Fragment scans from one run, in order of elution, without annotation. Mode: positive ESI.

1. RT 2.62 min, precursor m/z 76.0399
76.040: 999
58.029: 310
58.066: 112
59.050: 61
59.037: 8
62.086: 5
54.978: 5

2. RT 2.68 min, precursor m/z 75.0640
58.029: 999
57.053: 623
75.064: 531
57.045: 425
56.965: 82
61.366: 48
55.322: 47
54.148: 47
70.019: 46
64.431: 46
66.810: 46
69.549: 45
68.955: 43
51.126: 41

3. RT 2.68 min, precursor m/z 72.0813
72.081: 999
55.055: 331
57.058: 110
55.018: 28
53.039: 14
56.050: 8

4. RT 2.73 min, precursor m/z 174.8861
101.950: 999
119.961: 580
137.971: 461
71.952: 156
70.066: 116
155.982: 95
56.966: 84
93.037: 69
160.987: 61
174.887: 53
55.019: 49
101.024: 47
112.076: 44
87.045: 43

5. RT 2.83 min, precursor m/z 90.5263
56.965: 999
79.018: 135
70.013: 46

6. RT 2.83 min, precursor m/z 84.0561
84.056: 999
56.050: 401
67.055: 10

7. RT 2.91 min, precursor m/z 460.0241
262.059: 999
204.054: 722
186.043: 323
218.028: 269
119.019: 187
140.056: 176
217.037: 160
131.019: 154
244.048: 150
380.082: 147
236.026: 138
220.049: 138
158.066: 131
364.091: 122

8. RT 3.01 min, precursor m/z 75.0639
56.965: 999
58.029: 811
57.045: 420
75.064: 392
57.053: 295
57.034: 105
72.938: 57
67.315: 47
59.899: 47
56.597: 46

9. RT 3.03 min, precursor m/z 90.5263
56.965: 999
79.018: 106
70.013: 51

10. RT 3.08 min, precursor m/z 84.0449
84.045: 999
56.050: 202

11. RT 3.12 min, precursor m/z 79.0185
56.965: 999
67.511: 257
63.998: 106
79.022: 98
58.505: 82
76.516: 29
61.011: 24
79.018: 21
53.039: 14
74.976: 11

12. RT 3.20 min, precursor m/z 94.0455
71.030: 999
62.024: 192
67.030: 76
80.035: 34
82.014: 28
55.983: 13

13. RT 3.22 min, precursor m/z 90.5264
56.965: 999
79.018: 126
70.013: 44
72.938: 25

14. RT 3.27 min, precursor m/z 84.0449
84.045: 999
56.050: 195

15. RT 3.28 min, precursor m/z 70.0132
56.965: 999
57.990: 241
57.340: 233
59.798: 230
53.590: 227

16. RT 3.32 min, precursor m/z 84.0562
84.056: 999
56.050: 393
67.055: 10

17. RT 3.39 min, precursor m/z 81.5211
56.965: 999
67.511: 278
79.055: 228
58.505: 87
76.516: 54
52.690: 51
74.254: 50
60.156: 50
75.828: 47

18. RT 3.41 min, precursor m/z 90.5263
56.965: 999
79.018: 129
70.013: 37
72.938: 30

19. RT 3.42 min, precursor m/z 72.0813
72.081: 999
55.055: 548
57.058: 183
53.039: 22
55.019: 19
56.050: 15

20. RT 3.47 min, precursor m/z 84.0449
84.045: 999
56.050: 186
67.030: 5

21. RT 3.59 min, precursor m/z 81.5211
56.965: 999
79.055: 250
67.511: 205
58.505: 87
69.206: 56
68.450: 51
64.794: 48
60.128: 48
51.865: 47
72.839: 46
53.669: 44
51.772: 42

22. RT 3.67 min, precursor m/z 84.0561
84.056: 999
56.050: 373
67.055: 10

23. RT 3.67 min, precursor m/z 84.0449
84.045: 999
56.050: 229
67.055: 7
53.003: 6

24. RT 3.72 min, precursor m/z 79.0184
56.965: 999
67.510: 276
79.022: 165
63.998: 119
58.505: 96
61.011: 30
79.019: 26
76.516: 24
73.542: 20
54.356: 18
57.381: 17
54.577: 17
64.087: 17
51.610: 17

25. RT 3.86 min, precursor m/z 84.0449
84.045: 999
56.050: 233
67.055: 6

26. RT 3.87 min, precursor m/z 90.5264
56.965: 999
72.938: 316
79.018: 90
72.105: 17
59.955: 17
65.039: 15
64.076: 15

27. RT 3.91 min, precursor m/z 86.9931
86.993: 999
70.066: 736
68.983: 641
72.003: 525
53.039: 329
64.930: 303

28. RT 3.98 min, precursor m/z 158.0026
97.008: 999
125.003: 807
111.969: 465
78.998: 305
70.942: 287
54.948: 258
106.992: 240
129.979: 211
88.953: 114
139.963: 54
60.987: 50
67.055: 48
70.066: 45
113.060: 37

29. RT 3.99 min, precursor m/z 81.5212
56.965: 999
79.055: 195
53.039: 52
65.987: 39

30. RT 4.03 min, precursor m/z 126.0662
84.960: 999
56.965: 156
102.971: 118
120.981: 25
71.952: 25
84.056: 16

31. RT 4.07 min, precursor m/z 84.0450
84.045: 999
56.050: 195
67.055: 11

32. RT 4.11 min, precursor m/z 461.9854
264.021: 999
56.965: 999
98.976: 958
188.005: 767
246.011: 419
116.986: 361
237.988: 326
134.979: 323
206.015: 308
279.998: 206
230.016: 201
155.979: 165
152.989: 147
102.953: 146

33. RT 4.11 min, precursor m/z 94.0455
71.030: 999
62.024: 216
67.030: 95
77.995: 23
54.056: 23

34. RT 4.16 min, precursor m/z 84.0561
84.056: 999
56.050: 386
67.055: 15

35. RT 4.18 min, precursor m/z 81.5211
56.965: 999
79.055: 194
70.000: 49

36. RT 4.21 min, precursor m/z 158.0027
97.008: 999
125.003: 838
111.969: 487
78.998: 250
106.992: 235
70.942: 233
54.948: 220
129.979: 186
88.953: 113
67.055: 42
139.963: 39
74.024: 39
60.987: 39
70.066: 38

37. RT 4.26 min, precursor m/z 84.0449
84.045: 999
56.050: 211
67.055: 5

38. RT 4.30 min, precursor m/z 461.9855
264.021: 999
56.965: 828
188.005: 806
98.976: 733
246.010: 366
134.979: 323
116.986: 295
237.988: 294
206.015: 219
279.998: 213
230.015: 193
219.977: 150
152.989: 142
134.997: 132

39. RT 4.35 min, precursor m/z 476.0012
278.037: 999
56.965: 992
98.976: 954
260.026: 659
202.021: 476
116.986: 376
185.990: 278
244.031: 256
220.031: 205
88.937: 187
97.968: 128
396.055: 126
234.002: 121
252.003: 118

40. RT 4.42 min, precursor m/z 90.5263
56.965: 999
79.018: 108
72.938: 44
70.013: 42
88.024: 17

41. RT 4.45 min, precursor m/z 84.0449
84.045: 999
56.050: 208
67.055: 6

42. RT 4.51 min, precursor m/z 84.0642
56.050: 999
53.003: 29
67.055: 24

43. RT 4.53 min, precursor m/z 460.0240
262.059: 999
218.028: 894
204.054: 634
380.081: 500
186.043: 316
140.056: 180
236.026: 167
131.019: 135
119.019: 135
217.038: 130
101.009: 124
244.048: 122
220.049: 109
168.045: 100

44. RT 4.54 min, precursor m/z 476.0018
278.037: 999
98.976: 963
56.965: 764
260.026: 643
202.021: 526
234.002: 375
396.055: 345
116.986: 244
244.031: 237
185.990: 233
97.968: 151
88.937: 138
220.031: 129
118.948: 128

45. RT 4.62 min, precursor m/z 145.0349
122.019: 999
97.008: 357
93.037: 232
78.998: 172
75.027: 126
60.987: 123
121.966: 65
62.930: 47
99.004: 42
99.044: 38
104.009: 31
85.029: 27
56.965: 26
80.993: 20

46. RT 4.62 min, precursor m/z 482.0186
142.939: 999
240.010: 532
55.055: 383
199.038: 282
382.057: 215
104.993: 210
144.991: 197
241.012: 197
181.027: 115
71.991: 89
337.977: 83
114.037: 82
208.038: 80
200.017: 75

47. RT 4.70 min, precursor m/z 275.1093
174.991: 999
275.110: 756
193.002: 657
56.965: 525
128.986: 366
110.976: 322
146.996: 168
156.981: 127
211.012: 16
198.007: 12
257.014: 11
165.007: 11

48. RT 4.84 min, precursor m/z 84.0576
84.056: 999
56.050: 441
64.090: 15

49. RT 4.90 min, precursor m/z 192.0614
128.019: 999
98.976: 425
100.025: 368
105.004: 360
86.993: 349
158.996: 185
116.986: 185
68.983: 165
146.030: 160
56.965: 143
82.014: 136
119.018: 123
169.035: 112
123.965: 105

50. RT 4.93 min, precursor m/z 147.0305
124.015: 999
97.008: 228
78.998: 133
142.025: 111
55.055: 108
56.058: 93
60.987: 90
119.053: 66
123.965: 65
147.031: 62
64.928: 60
61.011: 51
122.019: 45
83.069: 44

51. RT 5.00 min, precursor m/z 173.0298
122.019: 999
150.014: 859
99.004: 486
132.004: 185
97.008: 132
90.904: 98
78.998: 90
80.993: 70
60.987: 62
149.940: 51
104.009: 40
173.030: 25
131.930: 24
56.965: 20

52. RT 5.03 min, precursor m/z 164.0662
122.019: 999
100.025: 218
97.008: 146
78.998: 88
118.035: 84
146.060: 83
60.987: 61
143.019: 51
155.019: 47
119.019: 46
99.004: 44
161.029: 33
91.055: 33
101.009: 30

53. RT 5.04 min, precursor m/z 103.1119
60.045: 999
100.025: 389
61.040: 313
71.030: 294
80.035: 235
58.961: 225
82.014: 149
56.965: 128
80.016: 121
53.003: 91
54.006: 80
71.011: 49
84.960: 48
61.011: 47

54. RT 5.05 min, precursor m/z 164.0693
122.019: 999
100.025: 183
97.008: 145
146.060: 108
78.998: 80
118.035: 67
60.987: 66
155.019: 60
119.019: 52
164.071: 44
143.019: 43
99.004: 37
161.030: 37
91.055: 36

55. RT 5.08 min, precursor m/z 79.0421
56.965: 999
53.003: 751
63.998: 406
67.510: 307
79.042: 264
58.505: 158
61.011: 92
76.516: 89
62.019: 88
71.422: 73
74.165: 70
65.415: 64
59.377: 64
67.013: 53

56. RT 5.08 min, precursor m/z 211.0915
99.004: 999
165.074: 475
147.063: 445
126.998: 295
105.004: 195
97.008: 176
128.019: 148
86.993: 133
78.998: 106
119.069: 71
84.960: 70
80.993: 70
92.058: 69
60.987: 68

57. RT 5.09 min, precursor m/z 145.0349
122.019: 999
97.008: 328
78.998: 162
93.037: 108
60.987: 98
121.966: 66
62.930: 55
75.027: 52
99.004: 33
104.009: 25
145.035: 19
80.993: 16
84.960: 11

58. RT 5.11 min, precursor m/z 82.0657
53.003: 999
67.990: 299
71.030: 206
82.066: 157
53.998: 156
62.024: 70
52.019: 49
54.011: 39
59.089: 38
72.876: 35
62.973: 33

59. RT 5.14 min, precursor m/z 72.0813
72.081: 999
55.055: 451
57.058: 176
53.039: 13
56.050: 11
55.019: 6

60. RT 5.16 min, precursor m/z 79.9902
53.003: 999
67.990: 192
53.998: 156
53.809: 64
75.661: 61
65.229: 59
57.008: 58
68.652: 58
59.454: 55
67.892: 54
60.089: 51
66.014: 50
55.907: 48

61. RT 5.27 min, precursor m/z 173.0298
122.019: 999
150.014: 786
99.004: 525
127.104: 359
90.904: 190
126.101: 187
132.004: 184
97.008: 145
149.940: 87
78.998: 84
60.987: 79
110.078: 72
80.993: 70
109.075: 63

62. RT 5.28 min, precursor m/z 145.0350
122.019: 999
97.008: 224
78.998: 165
60.987: 163
93.037: 62
75.027: 60
121.966: 46
62.930: 44
104.009: 29
99.004: 27
145.035: 22
80.993: 18
84.960: 14

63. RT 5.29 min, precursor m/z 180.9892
111.969: 999
97.008: 454
54.948: 370
129.979: 342
70.942: 340
56.965: 284
139.963: 158
157.974: 146
116.972: 132
88.953: 129
135.033: 105
78.998: 84
116.986: 67
79.055: 62

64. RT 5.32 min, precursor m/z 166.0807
121.084: 999
84.960: 863
104.058: 229
120.081: 139
56.965: 58
102.971: 57
103.055: 39
94.074: 29
125.986: 27
80.058: 23
132.052: 22
92.058: 18
79.055: 15
108.053: 13

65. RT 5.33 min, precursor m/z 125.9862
109.075: 999
84.960: 521
99.090: 134
97.075: 121
56.965: 80
102.971: 67
100.066: 50
99.063: 43
101.070: 27
98.087: 26
124.085: 26
120.981: 17
71.952: 14
85.051: 13

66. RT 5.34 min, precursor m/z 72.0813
72.081: 999
55.055: 465
57.058: 176
53.039: 12
56.050: 11
55.018: 6

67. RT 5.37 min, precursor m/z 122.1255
79.018: 999
56.965: 684
70.013: 304
88.024: 120
97.008: 119
78.998: 48
81.045: 34
60.987: 30
95.061: 21
105.061: 16
79.055: 13
54.034: 12
95.049: 10

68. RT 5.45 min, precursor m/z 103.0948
60.045: 999
100.025: 509
61.040: 367
80.035: 305
82.014: 300
58.961: 256
71.030: 190
56.965: 117
80.016: 71
54.006: 62
53.003: 40
81.908: 36
61.905: 36
86.032: 36

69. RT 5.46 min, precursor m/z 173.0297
122.019: 999
150.014: 813
99.004: 496
132.004: 184
97.008: 146
90.904: 90
78.998: 76
80.993: 68
60.987: 65
149.940: 57
104.009: 49
173.030: 32
131.930: 29
145.035: 23

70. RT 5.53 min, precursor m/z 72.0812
72.081: 999
55.055: 455
57.058: 190
56.050: 11
53.039: 10
55.018: 6

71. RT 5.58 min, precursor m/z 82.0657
53.003: 999
71.030: 868
62.024: 309
53.998: 129
82.066: 128
55.055: 59
67.990: 50

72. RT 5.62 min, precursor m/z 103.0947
60.045: 999
100.025: 689
61.040: 356
80.035: 303
58.961: 202
71.030: 172
82.014: 160
56.965: 97
80.017: 59
86.032: 48
71.011: 40
101.026: 29
61.011: 28
62.025: 19

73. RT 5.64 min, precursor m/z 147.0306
124.015: 999
97.008: 195
78.998: 121
142.025: 117
60.987: 84
64.928: 82
123.964: 70
56.058: 58
147.031: 53
122.019: 48
55.055: 43
61.011: 29
99.004: 26
83.069: 26

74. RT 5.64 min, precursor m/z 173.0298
122.019: 999
150.014: 877
99.004: 458
132.004: 196
80.993: 110
60.987: 104
97.008: 104
78.998: 92
90.904: 69
104.009: 58
149.940: 43
173.030: 24
126.998: 16
145.035: 14

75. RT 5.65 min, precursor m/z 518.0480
56.965: 999
302.073: 837
244.068: 514
320.084: 414
98.976: 356
262.078: 141
116.986: 126
84.960: 122
286.078: 115
228.036: 104
88.937: 103
118.948: 92
294.050: 81
97.968: 80

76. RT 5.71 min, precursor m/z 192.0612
128.019: 999
100.025: 400
105.004: 362
86.993: 322
146.030: 211
68.983: 182
82.014: 135
99.004: 135
110.009: 134
123.965: 117
118.035: 104
169.035: 59
151.035: 56
122.019: 53

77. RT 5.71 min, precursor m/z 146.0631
55.055: 999
146.060: 827
61.011: 545
87.027: 419
82.066: 408
65.006: 340
118.065: 335
146.063: 318
101.042: 307
98.060: 258
91.055: 156
75.027: 140
117.057: 121
129.037: 110

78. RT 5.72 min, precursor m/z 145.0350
122.019: 999
78.998: 225
97.008: 198
60.987: 197
121.966: 42
62.930: 36
99.004: 33
75.027: 30
104.009: 28
93.037: 27
80.993: 23
145.035: 15
120.024: 10

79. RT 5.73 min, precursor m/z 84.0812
56.050: 999
53.003: 742
53.998: 242

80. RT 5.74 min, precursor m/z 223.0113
176.981: 999
146.060: 496
199.996: 313
194.991: 158
133.052: 157
158.970: 89
190.032: 83
174.985: 76
171.055: 72
118.065: 68
189.024: 58
172.063: 49
56.965: 38
181.986: 37

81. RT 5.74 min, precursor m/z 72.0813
72.081: 999
55.055: 425
57.058: 165
56.050: 13
53.039: 11
55.019: 8

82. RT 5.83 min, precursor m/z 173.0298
122.019: 999
150.014: 849
99.004: 471
132.004: 191
97.008: 132
78.998: 94
60.987: 78
80.993: 76
90.904: 67
104.009: 52
149.940: 35
173.030: 26
145.035: 19
131.930: 16

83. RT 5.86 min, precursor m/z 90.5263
56.965: 999
79.018: 69
70.013: 68
69.942: 44

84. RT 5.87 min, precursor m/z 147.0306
124.015: 999
97.008: 183
60.987: 117
78.998: 117
142.025: 95
64.928: 80
123.964: 59
147.031: 48
91.055: 40
122.019: 37
56.058: 34
55.055: 32
99.004: 32
61.011: 28

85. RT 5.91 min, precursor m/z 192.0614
128.019: 999
100.025: 392
105.004: 290
86.993: 277
68.983: 186
146.030: 138
82.014: 114
118.035: 101
110.009: 90
123.964: 67
151.035: 51
105.070: 48
123.014: 42
64.928: 40

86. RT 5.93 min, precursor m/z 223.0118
176.981: 999
199.996: 322
194.991: 145
158.970: 84
174.985: 71
181.986: 41
146.060: 38
182.052: 29
56.965: 27
98.976: 26
191.057: 23
156.974: 22
149.023: 19
116.986: 17

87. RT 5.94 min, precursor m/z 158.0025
97.008: 999
125.003: 964
78.998: 358
106.992: 330
56.965: 75
60.987: 66
63.003: 62
70.066: 58
112.076: 32
148.018: 32
120.024: 29
113.060: 27
67.055: 26
60.958: 23

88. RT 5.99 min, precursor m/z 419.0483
56.965: 999
161.012: 561
203.022: 493
98.976: 452
116.986: 398
247.012: 317
179.022: 219
134.996: 215
143.001: 196
149.023: 138
229.002: 116
221.033: 79
71.086: 65
218.996: 41

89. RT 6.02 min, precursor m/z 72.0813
72.081: 999
55.055: 439
57.058: 165
53.039: 12
56.050: 8
55.019: 6

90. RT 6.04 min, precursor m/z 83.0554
56.050: 999
53.003: 61
72.584: 54
79.967: 52
53.188: 51

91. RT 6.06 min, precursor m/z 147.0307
124.015: 999
97.008: 211
78.998: 117
142.025: 106
119.069: 105
60.987: 89
64.928: 80
123.964: 70
147.031: 51
56.058: 47
122.019: 41
92.058: 41
55.055: 39
99.004: 37

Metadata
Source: Arabidopsis thaliana
MS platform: Q Exactive
Material: leaves
Genotype: sulfotransferase 2a mutant
Time: 6 h after wounding
Extract: methanol-water (1:1)
Method: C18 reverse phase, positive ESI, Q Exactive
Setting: ambient light
Treatment: wounding
Data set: Athaliana WT mutant 0-6h positive mode
